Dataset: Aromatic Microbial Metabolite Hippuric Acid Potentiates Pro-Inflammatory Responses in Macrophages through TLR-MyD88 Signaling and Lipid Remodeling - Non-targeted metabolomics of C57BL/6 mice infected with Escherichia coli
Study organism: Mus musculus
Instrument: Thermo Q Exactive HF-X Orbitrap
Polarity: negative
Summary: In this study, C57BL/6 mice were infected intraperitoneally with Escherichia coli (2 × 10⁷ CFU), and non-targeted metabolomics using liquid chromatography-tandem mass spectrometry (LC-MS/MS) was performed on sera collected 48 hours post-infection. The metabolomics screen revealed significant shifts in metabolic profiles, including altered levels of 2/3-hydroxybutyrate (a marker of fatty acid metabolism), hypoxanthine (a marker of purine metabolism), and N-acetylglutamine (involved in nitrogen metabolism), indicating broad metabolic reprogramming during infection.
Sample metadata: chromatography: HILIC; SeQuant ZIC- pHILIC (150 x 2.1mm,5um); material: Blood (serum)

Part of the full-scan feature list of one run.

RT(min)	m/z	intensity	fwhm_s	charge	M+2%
18.65	174.9750	1.8e5	20	-	-
18.67	94.9806	5.2e6	12	-	-
18.67	93.0345	4.8e6	29	-	-
18.67	101.0607	4.8e6	5	-	-
18.69	143.1077	4.5e6	7	-	-
18.69	351.9242	3.6e5	116	-	-
18.73	84.0091	2.4e6	23	-	-
18.73	374.8666	4.6e5	109	-	-
18.75	174.9612	4.7e5	20	-	-
18.75	174.9369	1.7e5	11	-	-
18.79	129.0920	2.5e6	15	-	-
18.79	73.0295	2.5e6	20	-	-
18.79	78.9590	1.1e6	5	-	-
18.79	548.8546	3.5e5	63	-	-
18.80	94.9806	4.9e6	3	-	-
18.80	94.9930	1.1e6	6	-	-
18.82	550.8433	3.9e5	69	-	-
18.82	74.9938	2.5e5	82	-	-
18.82	250.8825	1.2e5	109	-	-
18.82	564.8312	1.2e5	65	-	-
18.82	350.9088	1.0e5	25	-	-
18.82	748.7759	9.3e4	45	-	-
18.84	101.0607	5.0e6	16	-	-
18.84	143.1077	4.3e6	10	-	-
18.84	196.9386	2.3e6	10	-	-
18.84	86.9747	1.9e6	11	-	-
18.84	374.8788	1.4e6	82	-	-
18.84	214.9367	1.1e6	137	-	-
18.84	93.0013	9.9e5	19	-	-
18.84	216.9253	9.1e5	113	-	-
18.84	372.8905	6.0e5	92	1	-
18.84	272.9242	4.9e5	108	-	-
18.84	572.8251	2.5e5	114	-	-
18.84	407.8383	1.7e5	71	-	-
18.84	726.8093	1.3e5	35	-	-
18.84	582.8049	1.1e5	68	-	-
18.86	157.1233	4.7e6	14	-	-
18.86	121.0294	4.1e6	11	-	-
18.86	392.8771	1.6e6	117	-	-
18.86	550.8307	3.3e5	96	-	-
18.86	216.9341	1.7e5	130	-	-
18.86	549.8564	1.0e5	14	-	-
18.86	386.0447	9.7e4	45	-	-
18.88	174.9524	5.0e5	14	-	-
18.90	115.0400	7.8e5	49	-	-
18.90	134.9233	1.6e5	155	-	-
18.90	174.9389	1.2e5	7	-	-
18.92	101.0608	4.6e6	11	-	-
18.92	89.0244	1.0e6	67	-	-
18.92	230.9142	2.8e5	107	-	-
18.92	235.9231	1.0e5	75	-	-
18.94	87.0451	3.3e6	11	-	-
18.94	94.9930	1.2e6	13	-	-
18.94	430.8366	1.1e5	129	-	-
18.96	234.9235	2.4e6	155	-	-
18.96	196.9386	2.2e6	10	1	-
18.96	252.9341	9.3e5	153	-	-
18.96	330.9114	4.1e5	14	1	-
18.96	312.9009	2.8e5	13	-	-
18.96	96.9600	2.6e5	88	-	-
18.96	203.1112	9.4e4	7	-	-
18.97	116.9285	4.5e6	9	-	-
18.97	312.9133	2.1e5	77	-	-
18.97	294.8901	1.9e5	19	-	-
18.99	195.9058	1.1e6	7	-	-
18.99	117.9286	6.8e5	7	-	-
18.99	90.9713	5.9e5	147	-	-
19.01	94.9806	5.4e6	6	-	-
19.01	90.9335	2.2e5	160	-	-
19.01	140.9656	1.2e5	19	-	-
19.01	270.8691	9.4e4	16	-	-
19.07	117.9286	9.2e5	22	-	-
19.07	114.9340	3.7e5	24	-	-
19.07	196.9047	1.3e5	25	-	-
19.09	73.0295	2.2e6	5	-	-
19.09	195.9058	1.7e6	6	1	-
19.09	218.9206	3.0e5	27	-	-
19.09	216.8538	2.2e5	11	-	-
19.09	118.9268	2.1e5	22	-	-
19.11	196.9387	2.2e6	10	-	-
19.11	272.8833	1.3e6	49	-	-
19.11	265.1480	8.7e5	17	1	-
19.11	192.9114	4.8e5	21	-	-
19.11	254.9192	1.2e5	25	-	-
19.13	236.9313	2.0e5	25	-	-
19.13	436.8408	1.3e5	19	-	-
19.15	93.0346	4.7e6	10	-	-
19.15	89.0244	9.7e5	6	-	-
19.15	274.9161	2.0e5	34	-	-
19.15	416.8667	1.8e5	23	-	-
19.15	172.9704	1.7e5	54	-	-
19.15	389.1891	1.2e5	16	-	-
19.15	278.8874	1.0e5	27	-	-
19.16	101.0608	4.7e6	13	-	-
19.16	157.1234	4.6e6	13	-	-
19.16	87.0452	3.4e6	14	-	-
19.16	93.0014	9.0e5	11	-	-
19.16	273.8832	2.5e5	47	1	-
19.16	350.8606	2.0e5	53	1	-
19.16	256.9055	1.7e5	30	-	-
